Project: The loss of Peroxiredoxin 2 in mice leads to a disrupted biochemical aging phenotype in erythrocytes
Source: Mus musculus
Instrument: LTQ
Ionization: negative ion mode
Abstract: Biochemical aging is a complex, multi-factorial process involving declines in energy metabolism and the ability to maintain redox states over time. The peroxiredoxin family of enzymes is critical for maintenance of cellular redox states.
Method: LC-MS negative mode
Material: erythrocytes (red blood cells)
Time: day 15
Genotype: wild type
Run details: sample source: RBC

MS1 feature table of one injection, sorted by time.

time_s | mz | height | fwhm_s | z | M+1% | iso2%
325 | 666.8 | 6.8e3 | 4 | - | - | -
325 | 599.4 | 6.0e3 | 4 | - | - | -
325 | 572.3 | 5.6e3 | 4 | - | - | -
325 | 736.5 | 5.2e3 | 3 | - | - | -
325 | 642.6 | 5.2e3 | 3 | - | - | -
325 | 218.2 | 4.3e3 | 7 | - | - | -
325 | 680.5 | 4.1e3 | 5 | - | - | -
325 | 795.4 | 3.6e3 | 2 | - | - | -
326 | 428.7 | 1.1e4 | 1 | - | - | -
326 | 583.6 | 1.0e4 | 1 | - | - | -
326 | 361.3 | 1.0e4 | 4 | - | - | -
326 | 412.6 | 8.8e3 | 2 | - | - | -
326 | 683.0 | 8.7e3 | 2 | - | - | -
326 | 416.9 | 7.5e3 | 3 | - | - | -
326 | 452.4 | 6.6e3 | 6 | - | - | -
326 | 869.8 | 5.6e3 | 4 | - | - | -
326 | 662.5 | 4.8e3 | 5 | - | - | -
326 | 596.5 | 3.8e3 | 6 | - | - | -
326 | 732.8 | 3.5e3 | 7 | - | - | -
326 | 678.1 | 3.4e3 | 3 | - | - | -
326 | 878.5 | 2.6e3 | 4 | - | - | -
326 | 636.2 | 1.1e4 | 2 | - | - | -
326 | 391.3 | 7.8e3 | 19 | - | - | -
326 | 731.4 | 7.6e3 | 1 | - | - | -
326 | 375.5 | 7.5e3 | 3 | - | - | -
326 | 585.4 | 4.0e3 | 8 | - | - | -
326 | 787.6 | 3.6e3 | 3 | - | - | -
326 | 387.4 | 1.1e4 | 2 | - | - | -
326 | 433.3 | 9.6e3 | 5 | - | - | -
326 | 519.5 | 8.8e3 | 12 | - | - | -
326 | 385.5 | 8.4e3 | 6 | - | - | -
326 | 407.3 | 7.9e3 | 4 | - | - | -
326 | 170.2 | 6.4e3 | 4 | - | - | -
326 | 570.3 | 6.1e3 | 6 | - | - | -
326 | 846.4 | 6.1e3 | 2 | - | - | -
326 | 710.4 | 5.3e3 | 3 | - | - | -
326 | 883.3 | 4.3e3 | 3 | - | - | -
326 | 602.2 | 3.6e3 | 3 | - | - | -
326 | 640.6 | 3.6e3 | 4 | - | - | -
327 | 168.2 | 1.2e4 | 13 | - | - | -
327 | 458.3 | 7.6e3 | 7 | - | - | -
327 | 669.2 | 6.6e3 | 3 | - | - | -
327 | 676.6 | 5.5e3 | 2 | - | - | -
327 | 262.3 | 4.9e3 | 2 | - | - | -
327 | 497.4 | 4.5e3 | 5 | - | - | -
327 | 571.4 | 4.0e3 | 6 | - | - | -
327 | 894.3 | 3.6e3 | 3 | - | - | -
327 | 650.7 | 1.5e4 | 2 | 1 | 64 | -
327 | 455.5 | 1.2e4 | 4 | - | - | -
327 | 355.7 | 1.2e4 | 6 | - | - | -
327 | 668.5 | 1.0e4 | 2 | - | - | -
327 | 654.4 | 7.6e3 | 4 | - | - | -
327 | 139.2 | 7.6e3 | 14 | - | - | -
327 | 664.5 | 6.7e3 | 4 | - | - | -
327 | 601.4 | 4.6e3 | 4 | - | - | -
327 | 663.8 | 3.4e3 | 3 | - | - | -
328 | 355.2 | 1.2e4 | 6 | - | - | -
328 | 414.2 | 9.6e3 | 6 | - | - | -
328 | 645.6 | 9.2e3 | 4 | - | - | -
328 | 793.5 | 8.8e3 | 5 | - | - | -
328 | 194.3 | 8.0e3 | 4 | - | - | -
328 | 465.4 | 5.9e3 | 6 | - | - | -
328 | 667.8 | 5.6e3 | 3 | - | - | -
328 | 593.9 | 5.1e3 | 6 | - | - | -
328 | 156.3 | 5.1e3 | 9 | - | - | -
328 | 580.3 | 4.6e3 | 7 | - | - | -
328 | 539.3 | 4.2e3 | 7 | - | - | -
328 | 876.6 | 1.4e4 | 4 | - | - | -
328 | 406.8 | 1.3e4 | 4 | - | - | -
328 | 441.4 | 1.1e4 | 5 | - | - | -
328 | 454.4 | 1.1e4 | 3 | - | - | -
328 | 884.3 | 1.1e4 | 3 | - | - | -
328 | 518.5 | 9.9e3 | 5 | - | - | -
328 | 719.6 | 9.5e3 | 4 | 1 | 68 | -
328 | 387.1 | 9.2e3 | 2 | - | - | -
328 | 442.4 | 9.2e3 | 3 | - | - | -
328 | 504.8 | 7.7e3 | 3 | - | - | -
328 | 550.3 | 7.4e3 | 3 | 1 | 50 | -
328 | 806.5 | 7.1e3 | 2 | - | - | -
328 | 852.5 | 6.7e3 | 9 | - | - | -
328 | 224.2 | 4.8e3 | 6 | - | - | -
328 | 847.5 | 4.6e3 | 5 | - | - | -
328 | 238.3 | 3.9e3 | 13 | - | - | -
328 | 420.3 | 1.2e4 | 2 | - | - | -
328 | 418.4 | 1.1e4 | 9 | - | - | -
328 | 274.9 | 1.0e4 | 2 | - | - | -
328 | 509.3 | 1.0e4 | 3 | - | - | -
328 | 835.4 | 1.0e4 | 4 | - | - | -
328 | 690.6 | 7.9e3 | 3 | - | - | -
328 | 212.1 | 7.7e3 | 3 | - | - | -
328 | 732.1 | 7.0e3 | 3 | - | - | -
328 | 558.4 | 6.7e3 | 6 | - | - | -
328 | 857.7 | 3.6e3 | 2 | - | - | -
329 | 356.5 | 1.3e4 | 4 | - | - | -
329 | 532.7 | 1.2e4 | 3 | - | - | -
329 | 598.1 | 1.1e4 | 3 | - | - | -
329 | 358.4 | 1.1e4 | 5 | - | - | -
329 | 763.7 | 9.7e3 | 2 | - | - | -
329 | 804.4 | 9.6e3 | 2 | - | - | -
329 | 453.2 | 8.8e3 | 3 | - | - | -
